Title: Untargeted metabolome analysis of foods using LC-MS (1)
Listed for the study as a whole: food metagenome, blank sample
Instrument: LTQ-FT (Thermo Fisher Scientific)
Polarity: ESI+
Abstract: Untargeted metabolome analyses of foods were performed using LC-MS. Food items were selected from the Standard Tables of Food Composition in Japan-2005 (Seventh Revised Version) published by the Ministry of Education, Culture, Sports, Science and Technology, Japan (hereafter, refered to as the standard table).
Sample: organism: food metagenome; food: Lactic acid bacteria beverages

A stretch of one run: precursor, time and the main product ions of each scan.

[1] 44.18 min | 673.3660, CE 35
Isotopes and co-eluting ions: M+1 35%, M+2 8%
strong (>30%): 525.2833 542.2443 655.4453
medium (5-30%): 315.1625 425.6880 426.3220 443.2593 497.0534 524.6019 638.3707
weak (<5%): 297.1428 359.2740 415.1728 514.2413 656.4017 657.5947 658.5093

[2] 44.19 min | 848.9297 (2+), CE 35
strong (>30%): 1356.7156
medium (5-30%): 341.2580 684.4484 727.4553 800.4615 801.9498 823.1960 826.9730 830.1603 834.9964 862.5108 1013.6334 1078.7159 1209.5762
weak (<5%): 619.2521 683.7835 690.8517 718.4662 731.3405 767.5804 791.0842 791.7428 796.0695 804.1281 817.9319 824.5535 831.1642 836.3819 890.2203 902.8818 916.0198 956.6099 965.6796 1002.8448 1053.7424 1090.9005

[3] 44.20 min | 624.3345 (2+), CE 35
strong (>30%): 322.2518 510.3354 662.5231 795.4353 906.5513 1019.5894 1064.6625
medium (5-30%): 201.0564 229.1119 342.1929 358.2449 435.3976 453.8395 501.3895 511.0249 532.8477 533.5417 541.8556 548.6978 568.2926 606.7440 663.5668 682.1547 741.5319 742.5047 777.2841 791.5187 796.5197 813.5707 890.4863 907.6124 908.3970 909.4352 926.5726 1020.7341 1065.6962

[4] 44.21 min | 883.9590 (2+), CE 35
strong (>30%): 652.9070 734.5457 1060.5325 1304.7457 1523.7531
medium (5-30%): 463.2616 707.3967 783.9528 810.8884 861.4980 1061.5200 1208.7896 1286.6801 1305.7635 1467.8534 1522.6495 1524.7279
weak (<5%): 435.1754 526.4966 542.7551 654.0670 696.4246 725.3272 802.2498 804.5026 844.3091 845.2719 906.6432 941.7520 963.8042 1059.0747 1101.2067 1207.5686 1323.7352 1411.0479 1469.1277

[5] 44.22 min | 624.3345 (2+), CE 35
strong (>30%): 322.2292 435.3663 510.5832 533.0894 662.5529 795.5316 906.5532 907.6531
medium (5-30%): 229.0964 323.4774 358.2734 427.8423 497.4539 501.5131 524.4633 541.8058 542.4159 548.4706 568.1758 586.3959 606.8223 615.5625 663.5391 682.1696 741.5497 777.3760 791.6268 796.6222 813.3690 908.3340 909.3945 926.4545 1019.6553 1020.6743 1064.5740 1065.6328

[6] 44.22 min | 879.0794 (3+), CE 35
strong (>30%): 1111.0439 1111.7026 1216.1375 1999.4896
medium (5-30%): 415.2272 718.3666 788.4965 790.1693 793.3616 801.7610 811.2892 825.0146 836.8669 843.9705 861.5942 929.5287 958.7952 959.6180 1022.7593 1051.7036 1057.9136 1093.3364 1102.3419 1207.2534 1751.4547 1914.0922 1925.8021 1926.4813 1945.2351 1948.9261 1952.6932 1962.8348 1973.1405 1994.6617 1996.1068 1997.0730

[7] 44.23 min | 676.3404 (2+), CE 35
strong (>30%): 976.5501 1089.5642 1090.6300
medium (5-30%): 263.1909 376.3405 562.5047 594.0527 611.1268 667.3701 764.4247 861.5067 960.5371 977.7003
weak (<5%): 527.3148 544.0834 545.3517 553.3712 588.2875 652.8384 657.5244 732.5312 746.4426 751.2714 862.5391 958.3975 961.5909 1123.4812 1124.7952 1220.7793

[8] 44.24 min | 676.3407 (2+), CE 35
strong (>30%): 976.5041 1089.5436 1090.5464
medium (5-30%): 263.1368 376.2358 545.6290 562.5435 588.3453 594.0253 610.8389 657.4838 667.4109 714.5572 764.5844 861.5190 960.5148 977.6076 1123.5917
weak (<5%): 328.2420 377.2476 392.2664 479.9498 527.3514 563.6231 652.4997 746.5699 751.4151 765.5750 862.6296 958.7646 961.4885 1124.6882 1220.5143

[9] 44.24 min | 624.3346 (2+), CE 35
strong (>30%): 435.3424 510.3437 662.5117 795.4143 906.5667
medium (5-30%): 229.0917 322.3439 358.2029 427.7590 453.9297 510.9747 523.6984 532.8431 541.8823 548.5479 568.1801 586.3060 606.5728 663.5078 741.5087 791.5740 796.4792 813.4512 907.6838 908.4221 909.5370 926.4609 1019.6519 1020.8331 1064.6375 1065.7021
weak (<5%): 419.3572 501.4754 560.0410 682.5164 777.3975

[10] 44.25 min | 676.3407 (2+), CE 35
strong (>30%): 1089.5691 1090.5953
medium (5-30%): 263.0953 376.2502 377.2428 562.4095 563.0553 594.0828 861.5835 960.4835 961.5472 976.5844 977.5294 1091.5276 1123.6243
weak (<5%): 528.4473 536.8580 545.5883 588.3362 595.2514 611.1337 658.2227 668.1398 746.5179 751.3146 764.4938 862.4510 879.6252 978.5568 1124.5839 1220.6998

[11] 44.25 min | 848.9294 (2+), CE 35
strong (>30%): 684.4131 1356.7767
medium (5-30%): 341.2215 794.2696 803.8376 812.2390 813.1506 889.9471 903.5598 954.6227 1011.4376 1013.6479 1041.8376 1078.6060 1169.2561
weak (<5%): 324.3405 488.6158 497.9810 589.3393 619.3603 647.0469 758.1677 787.3481 789.7833 791.8799 815.9033 828.6450 834.4974 837.5609 924.9480 928.4147 929.1069 973.4892 1003.5078 1070.2963 1209.7163

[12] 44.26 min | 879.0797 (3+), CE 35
strong (>30%): 1110.9692 1981.2708 1987.8824 1988.9070 1989.9534
medium (5-30%): 674.3129 811.1685 827.7076 840.4025 856.1793 857.5283 860.9961 866.8342 936.4180 1046.9663 1054.2509 1101.9773 1102.8689 1111.7694 1207.7288 1216.2955 1828.9915 1908.1248 1942.8678 1944.4073 1958.3007 1962.0442 1964.0035 1969.5531 1972.0265 1975.6005 1979.2057 1980.2698 1983.2292 1985.7894 1997.5343

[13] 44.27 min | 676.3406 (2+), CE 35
strong (>30%): 976.5598 1089.6073 1090.5465
medium (5-30%): 263.1563 376.3859 562.5324 588.4211 593.9738 611.4897 764.4607 861.5415 960.5947 961.5523 977.6094 1123.5698
weak (<5%): 328.1957 377.3419 544.3810 545.3911 610.8221 657.4117 667.6138 714.4011 732.4805 746.4427 862.5496 1071.7727 1124.5732 1220.8442

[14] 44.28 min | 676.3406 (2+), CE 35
strong (>30%): 976.5181 1089.5792 1090.5526
medium (5-30%): 263.1765 376.2634 562.5922 588.4119 594.0739 611.0854 667.5336 764.4266 861.5574 862.7097 960.5273 961.5908 977.5768 1091.6304
weak (<5%): 264.2011 328.3388 377.3107 392.2426 545.2404 601.7149 668.4262 714.6190 746.4641 751.3196 958.4306 978.5739 1123.5695 1124.6123 1220.7660

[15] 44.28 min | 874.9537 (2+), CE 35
strong (>30%): 725.3971 1042.5942 1286.7076 1505.7694
medium (5-30%): 463.0958 643.8923 707.3375 726.1526 774.9988 802.1890 1043.4717 1206.7202 1287.7163 1449.7659 1506.8600
weak (<5%): 300.1055 435.3396 678.6804 689.6667 716.5758 775.7376 784.8000 787.9357 793.1790 808.7222 856.7737 861.0297 864.2326 945.6815 968.0442 1009.6499 1035.6169 1060.4727 1071.3823 1189.8756 1450.7805

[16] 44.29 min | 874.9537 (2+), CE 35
strong (>30%): 725.6586 775.2274 1042.5927 1286.6887 1287.7013 1505.8126 1506.7538
medium (5-30%): 463.2037 643.8889 644.5104 707.3818 802.2085 1043.7007 1449.7504 1450.8203
weak (<5%): 299.9771 521.9503 595.2033 678.4501 679.5116 689.4062 708.4896 717.0206 726.6992 744.6290 779.5733 793.0402 817.0591 853.9013 862.9732 1071.5259 1189.1276 1189.7576 1206.6838 1207.8499 1505.1642

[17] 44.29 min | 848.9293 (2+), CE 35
strong (>30%): 1356.6708
medium (5-30%): 341.2358 684.4127 1013.6016 1078.6691 1209.6237 1357.7559
weak (<5%): 488.3007 619.1772 685.4778 780.8759

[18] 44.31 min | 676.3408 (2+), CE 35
strong (>30%): 976.5798 1089.5797 1090.5508
medium (5-30%): 263.1140 376.2017 545.5239 562.5345 588.3958 594.2852 611.0082 667.6205 764.5462 861.6104 862.6429 960.4999 961.5640 977.5218 1091.5120 1123.7289 1124.5712
weak (<5%): 264.0663 374.2312 377.3130 392.2637 563.6448 714.3757 746.3840 978.5851 1221.7412

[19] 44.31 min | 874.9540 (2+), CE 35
strong (>30%): 644.0656 725.5519 1042.6700 1286.6263 1505.7518
medium (5-30%): 707.3204 774.9259 801.8657 1043.6836 1206.6016 1287.6644 1449.6200 1506.8065
weak (<5%): 300.1072 418.0312 435.3010 463.1495 521.9717 584.3760 671.2258 678.3992 679.4174 689.3818 775.5965 793.1076 838.2545 856.7386 861.1265 1071.5242 1119.9666 1189.7903 1450.5773

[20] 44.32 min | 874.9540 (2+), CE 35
strong (>30%): 644.1500 725.7003 1042.5942 1286.6842 1287.6603 1505.7860 1506.8669
medium (5-30%): 463.2579 689.3107 707.3806 708.4622 775.0515 802.1472 857.0875 1043.5295 1449.8094 1450.8129
weak (<5%): 300.1337 418.2292 435.2979 652.8170 678.4516 716.8242 793.7525 804.5442 831.5684 854.2215 861.4604 945.7122 1071.6931 1072.5811 1189.8708 1206.7158 1288.5991 1549.6564

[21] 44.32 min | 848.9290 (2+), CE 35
strong (>30%): 1356.6971
medium (5-30%): 341.2790 488.3865 684.3600 1013.5621 1078.6927 1209.7344
weak (<5%): 791.3056 794.7912 803.3735 814.1507 834.3876 979.2935 1206.7419 1453.6581

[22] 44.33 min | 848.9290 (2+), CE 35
strong (>30%): 341.1591 1356.6298
medium (5-30%): 488.4357 684.3699 1013.5400 1078.6011 1209.6342 1357.7738
weak (<5%): 342.2982 619.3340 685.2241 1079.6517 1210.5637 1453.6980

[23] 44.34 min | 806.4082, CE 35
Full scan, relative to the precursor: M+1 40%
strong (>30%): 489.3400 562.2912
medium (5-30%): 245.1867 534.3309 560.3157 788.4762
weak (<5%): 349.1750 392.2109 420.3471 463.2396 491.1628 659.4692

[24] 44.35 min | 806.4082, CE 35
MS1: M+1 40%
strong (>30%): 489.2731 560.3515 562.3741
medium (5-30%): 245.0836 490.2952 534.2960 561.5350 563.3564 659.4134
weak (<5%): 246.2387 392.3063 660.3124 788.4503 789.5401

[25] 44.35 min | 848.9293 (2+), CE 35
strong (>30%): 341.1902 1356.6288
medium (5-30%): 488.2967 619.2404 684.3309 1013.5399 1078.6003 1209.5791 1357.8394
weak (<5%): 685.3029 727.4683 1014.5599 1210.5078 1357.2389

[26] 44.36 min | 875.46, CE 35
strong (>30%): 643.8911 725.6910
medium (5-30%): 255.2640 300.1264 418.2386 435.2133 463.0974 542.3147 557.2451 595.3785 644.5274 678.3033 689.3221 707.4568 717.1132 775.1960 792.9503 802.2570 857.3380 862.7260 866.1252
weak (<5%): 319.2043 645.6390 671.7256 679.5737 700.5189 708.4034 719.0641 726.5869 776.2007 786.8527 803.0648 804.5121 835.0455 853.9959 866.9883

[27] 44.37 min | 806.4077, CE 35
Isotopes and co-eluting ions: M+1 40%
strong (>30%): 489.2552 560.4357 562.3449
medium (5-30%): 245.2031 534.2740 788.4936
weak (<5%): 392.2857 420.4108 491.3298 659.4103

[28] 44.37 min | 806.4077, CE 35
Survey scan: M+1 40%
strong (>30%): 489.2676 562.3702
medium (5-30%): 245.1119 392.2701 490.3043 534.2928 560.3439 561.5865 563.3555
weak (<5%): 246.2042 420.2397 659.3494 788.3616 789.4002

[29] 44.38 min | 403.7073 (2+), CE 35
strong (>30%): 245.1052 562.3041
medium (5-30%): 219.1646 246.9488 318.1772 330.2293 394.7201 489.2931 534.3668 560.3544 659.3890
weak (<5%): 227.0685 392.2804 415.2427 563.2638

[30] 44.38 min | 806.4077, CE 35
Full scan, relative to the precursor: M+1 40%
strong (>30%): 489.2982 490.2522 563.3467
medium (5-30%): 245.0799 246.1561 491.3383 535.2859 560.2761 561.4241 562.3743 564.3630 660.3710 789.2627
weak (<5%): 349.1744 392.2069 393.3305 394.3793 534.3811 536.4421 790.3289

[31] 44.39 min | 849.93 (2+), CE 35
strong (>30%): 341.2840 1356.6151 1357.6372
medium (5-30%): 342.2231 488.3575 619.3499 684.3389 685.5293 1013.5016 1014.5950 1078.5342 1079.6548 1209.5017 1210.7798 1358.5587
weak (<5%): 324.2053 489.4669 620.4390 718.3021 727.7740 776.1016 832.7912 979.3552 1015.5157 1080.6223 1210.1699 1359.1813

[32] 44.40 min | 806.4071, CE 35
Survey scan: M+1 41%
strong (>30%): 489.2791 562.4178
medium (5-30%): 245.0971 534.3372 560.3173 788.3806
weak (<5%): 392.2328 420.3148 659.3238

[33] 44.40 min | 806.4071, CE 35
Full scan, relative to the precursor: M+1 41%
strong (>30%): 489.2325 562.3208
medium (5-30%): 245.1671 490.2530 534.2903 560.3774 561.4703 563.2527 788.4659
weak (<5%): 246.1198 392.2021 420.2878 535.3602 659.3431 789.3764

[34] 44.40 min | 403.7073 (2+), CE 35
strong (>30%): 245.2006 562.3292
medium (5-30%): 219.0111 247.0511 330.0957 489.2956 534.3680 560.3232 659.3565
weak (<5%): 147.9864 318.0760 392.2310 394.7846

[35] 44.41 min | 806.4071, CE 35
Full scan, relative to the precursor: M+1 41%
strong (>30%): 489.2344 490.3030 563.3234
medium (5-30%): 245.1131 246.1330 491.2496 534.6156 535.4597 560.3458 561.3145 562.3480 564.3213 789.3865
weak (<5%): 392.3220 416.3142 420.1788 421.2542 660.6089 661.3391 790.4846

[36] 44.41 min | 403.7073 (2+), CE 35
strong (>30%): 245.1374 560.2878 562.3372 563.2911
medium (5-30%): 219.1645 246.3466 247.0417 318.1091 330.1844 394.8770 489.2873 534.2815 561.7058 659.3494 660.4079
weak (<5%): 148.0871 248.1605 380.6554 392.2323 415.2737 535.4382

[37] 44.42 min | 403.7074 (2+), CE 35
strong (>30%): 245.1160 560.3885 562.2785
medium (5-30%): 219.1033 247.0842 392.2398 394.7684 489.3191 534.2372 659.4219
weak (<5%): 318.2275 330.0519 415.3003

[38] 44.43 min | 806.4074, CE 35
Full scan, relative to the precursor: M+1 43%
strong (>30%): 489.2126 490.3018 491.2778 562.4685 563.3436
medium (5-30%): 245.1296 246.1874 535.2324 560.4362 561.3983 564.3754 789.3243 790.4684
weak (<5%): 247.2474 392.1672 393.1933 421.3048 493.3555 518.1587 534.2725 660.5809 661.4404

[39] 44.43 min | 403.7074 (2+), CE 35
strong (>30%): 245.0972 560.3034 562.3678 563.3176
medium (5-30%): 219.2133 246.1610 247.1028 318.1680 330.0714 394.7885 489.3054 534.2859 561.6721 659.4062
weak (<5%): 147.9607 392.2670 415.2692 535.3666 660.4689

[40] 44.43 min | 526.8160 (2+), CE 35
strong (>30%): 447.5263 461.5134 711.4626
medium (5-30%): 342.2372 404.7955 504.1789 517.8769 712.5068
weak (<5%): 211.0609 405.4075 410.4237 643.3621 799.6832 921.7040
